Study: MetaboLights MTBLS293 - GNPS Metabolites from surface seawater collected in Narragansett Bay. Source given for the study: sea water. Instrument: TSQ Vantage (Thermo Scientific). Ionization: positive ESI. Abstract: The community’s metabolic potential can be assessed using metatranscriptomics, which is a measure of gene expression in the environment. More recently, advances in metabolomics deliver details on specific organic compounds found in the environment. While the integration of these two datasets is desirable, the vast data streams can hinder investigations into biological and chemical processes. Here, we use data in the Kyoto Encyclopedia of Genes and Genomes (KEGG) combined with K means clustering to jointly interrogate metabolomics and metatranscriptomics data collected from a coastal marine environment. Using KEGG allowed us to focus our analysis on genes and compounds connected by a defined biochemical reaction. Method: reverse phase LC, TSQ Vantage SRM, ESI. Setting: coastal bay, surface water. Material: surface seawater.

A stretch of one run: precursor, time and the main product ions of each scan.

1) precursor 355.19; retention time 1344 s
m/z 102.945 = 84, 175.008 = 100, 175.969 = 14, 285.130 = 14, 298.693 = 14, 313.221 = 48, 314.213 = 35, 319.321 = 16, 327.212 = 21, 331.092 = 21, 336.316 = 20, 337.164 = 99, 340.181 = 31, 341.279 = 15.

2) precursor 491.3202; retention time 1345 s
m/z 315.042 = 28, 367.863 = 37, 387.399 = 17, 404.060 = 26, 410.400 = 100, 414.905 = 12, 417.215 = 20, 448.510 = 18, 460.488 = 34, 473.140 = 15, 474.133 = 42, 474.766 = 40, 482.997 = 21, 488.904 = 16.

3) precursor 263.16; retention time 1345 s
m/z 131.062 = 8, 171.070 = 21, 183.083 = 11, 185.143 = 13, 187.146 = 26, 193.156 = 9, 195.179 = 22, 213.167 = 53, 217.157 = 8, 219.091 = 44, 227.260 = 17, 231.114 = 66, 235.170 = 11, 245.154 = 100.

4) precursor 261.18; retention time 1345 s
m/z 129.093 = 5, 130.980 = 9, 133.096 = 6, 143.044 = 5, 145.022 = 31, 169.154 = 7, 173.124 = 5, 185.204 = 14, 187.117 = 30, 201.056 = 38, 211.110 = 96, 219.065 = 19, 229.118 = 100, 243.022 = 14.

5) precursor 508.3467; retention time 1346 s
m/z 329.234 = 60, 330.050 = 63, 346.347 = 11, 382.325 = 17, 400.217 = 57, 455.235 = 15, 463.360 = 20, 465.142 = 12, 474.178 = 35, 490.881 = 32, 491.542 = 100, 492.181 = 17, 497.065 = 15, 499.819 = 32.

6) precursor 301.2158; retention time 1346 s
m/z 145.040 = 8, 159.029 = 10, 173.034 = 15, 187.098 = 15, 199.115 = 13, 201.081 = 11, 219.185 = 9, 223.128 = 8, 237.106 = 35, 241.104 = 25, 255.130 = 35, 259.172 = 11, 265.233 = 59, 283.168 = 100.

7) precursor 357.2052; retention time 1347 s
m/z 153.079 = 5, 265.039 = 7, 283.134 = 11, 285.207 = 6, 293.051 = 4, 301.143 = 6, 303.257 = 8, 321.201 = 25, 339.196 = 100.

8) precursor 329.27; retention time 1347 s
m/z 195.024 = 10, 210.122 = 6, 213.033 = 6, 217.143 = 7, 219.163 = 19, 234.023 = 8, 237.247 = 46, 252.315 = 8, 255.165 = 26, 269.249 = 6, 275.207 = 7, 293.194 = 14, 297.219 = 11, 311.089 = 100.

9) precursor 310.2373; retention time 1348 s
m/z 140.068 = 8, 155.036 = 7, 182.113 = 4, 215.187 = 8, 231.994 = 5, 233.181 = 100, 250.178 = 21, 251.215 = 26, 268.186 = 100, 269.171 = 7, 274.082 = 5, 292.213 = 73.

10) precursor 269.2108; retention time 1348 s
m/z 155.024 = 17, 156.059 = 18, 252.040 = 100.

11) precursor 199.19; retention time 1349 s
m/z 68.899 = 11, 83.006 = 15, 96.947 = 14, 98.008 = 12, 100.008 = 8, 110.988 = 9, 115.033 = 8, 129.057 = 10, 139.055 = 10, 153.197 = 8, 157.076 = 25, 158.001 = 13, 171.134 = 11, 181.029 = 100.

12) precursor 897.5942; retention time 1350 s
m/z 629.431 = 63, 697.285 = 28, 763.398 = 54, 853.581 = 86, 869.377 = 100, 896.018 = 66.

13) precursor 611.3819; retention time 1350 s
m/z 211.219 = 50, 307.113 = 100, 308.174 = 61, 325.855 = 16, 341.945 = 24, 384.287 = 22, 479.123 = 20, 479.844 = 24, 480.367 = 21, 525.527 = 19, 575.969 = 17, 576.630 = 19, 593.346 = 14, 594.346 = 21.

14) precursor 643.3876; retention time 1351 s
m/z 339.332 = 10, 355.230 = 10, 357.290 = 20, 362.287 = 12, 373.134 = 68, 391.136 = 74, 401.223 = 12, 459.418 = 28, 467.067 = 7, 540.255 = 23, 545.271 = 8, 558.121 = 23, 607.268 = 18, 625.322 = 100.

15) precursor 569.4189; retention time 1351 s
m/z 291.151 = 6, 299.091 = 5, 301.192 = 8, 313.151 = 6, 411.332 = 5, 419.398 = 5, 455.339 = 8, 457.473 = 6, 485.521 = 7, 515.452 = 15, 532.904 = 7, 533.497 = 18, 551.377 = 100, 569.412 = 13.

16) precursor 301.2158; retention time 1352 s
m/z 159.052 = 17, 173.114 = 20, 187.098 = 16, 201.134 = 17, 237.167 = 33, 238.098 = 29, 241.138 = 26, 242.161 = 16, 255.191 = 35, 256.089 = 25, 265.155 = 58, 266.124 = 44, 283.198 = 90, 284.173 = 100.

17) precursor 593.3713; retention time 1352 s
m/z 307.102 = 14, 325.083 = 14, 479.223 = 100, 575.271 = 95.

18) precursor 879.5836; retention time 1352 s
m/z 290.006 = 31, 451.122 = 22, 509.316 = 35, 549.534 = 33, 565.374 = 83, 575.469 = 48, 593.141 = 25, 606.904 = 29, 621.652 = 100, 635.262 = 33, 804.647 = 39, 847.389 = 36, 860.839 = 44, 878.079 = 57.

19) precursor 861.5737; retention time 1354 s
m/z 391.743 = 6, 513.807 = 9, 523.191 = 6, 575.409 = 100, 593.362 = 4, 607.401 = 14, 815.908 = 36, 825.121 = 5, 843.119 = 4.

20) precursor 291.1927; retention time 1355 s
m/z 94.982 = 10, 177.211 = 17, 183.234 = 11, 191.096 = 9, 200.053 = 36, 200.917 = 11, 212.904 = 8, 218.969 = 24, 231.103 = 31, 234.933 = 15, 237.171 = 17, 245.270 = 8, 255.240 = 9, 273.197 = 100.

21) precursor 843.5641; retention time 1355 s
m/z 575.249 = 51, 576.302 = 100.

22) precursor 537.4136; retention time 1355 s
m/z 155.103 = 21, 205.193 = 28, 251.299 = 43, 269.139 = 100, 379.275 = 18, 402.980 = 20, 410.146 = 28, 421.429 = 19, 456.916 = 23, 477.322 = 38, 498.997 = 21, 518.629 = 19, 519.268 = 44, 520.198 = 18.

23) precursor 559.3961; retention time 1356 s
m/z 291.170 = 100, 292.090 = 69, 293.155 = 5, 525.449 = 5, 543.349 = 4.

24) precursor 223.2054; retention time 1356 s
m/z 80.943 = 7, 94.947 = 6, 112.906 = 9, 120.988 = 11, 123.024 = 8, 134.995 = 6, 141.011 = 100, 176.956 = 5, 205.162 = 11.

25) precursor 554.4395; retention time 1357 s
m/z 250.176 = 21, 276.127 = 43, 285.921 = 37, 298.227 = 34, 299.094 = 27, 301.094 = 26, 386.915 = 21, 429.889 = 84, 479.965 = 74, 484.339 = 25, 495.327 = 33, 504.355 = 51, 536.330 = 50, 537.264 = 100.

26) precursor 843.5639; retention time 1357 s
m/z 575.450 = 32, 576.249 = 54, 577.322 = 100.

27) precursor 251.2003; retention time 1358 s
m/z 94.939 = 10, 108.918 = 11, 112.934 = 16, 121.011 = 19, 123.002 = 15, 132.924 = 7, 134.974 = 11, 149.048 = 9, 155.012 = 100, 163.072 = 7, 195.043 = 7, 205.171 = 28, 215.096 = 43, 233.158 = 85.

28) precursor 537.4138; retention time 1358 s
m/z 261.264 = 64, 326.015 = 90, 356.151 = 59, 385.914 = 88, 403.840 = 55, 412.263 = 60, 414.391 = 64, 419.407 = 100, 444.904 = 97, 495.418 = 76, 496.983 = 63, 505.978 = 79, 520.797 = 72, 521.398 = 97.

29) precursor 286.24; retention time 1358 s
m/z 128.109 = 15, 156.141 = 26, 162.029 = 8, 173.984 = 19, 204.006 = 43, 234.124 = 8, 241.139 = 28, 242.906 = 24, 244.113 = 19, 244.861 = 14, 254.260 = 30, 257.246 = 25, 268.140 = 100, 269.035 = 19.

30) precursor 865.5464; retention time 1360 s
m/z 366.130 = 7, 597.414 = 100, 743.238 = 4, 745.364 = 7, 863.898 = 9.
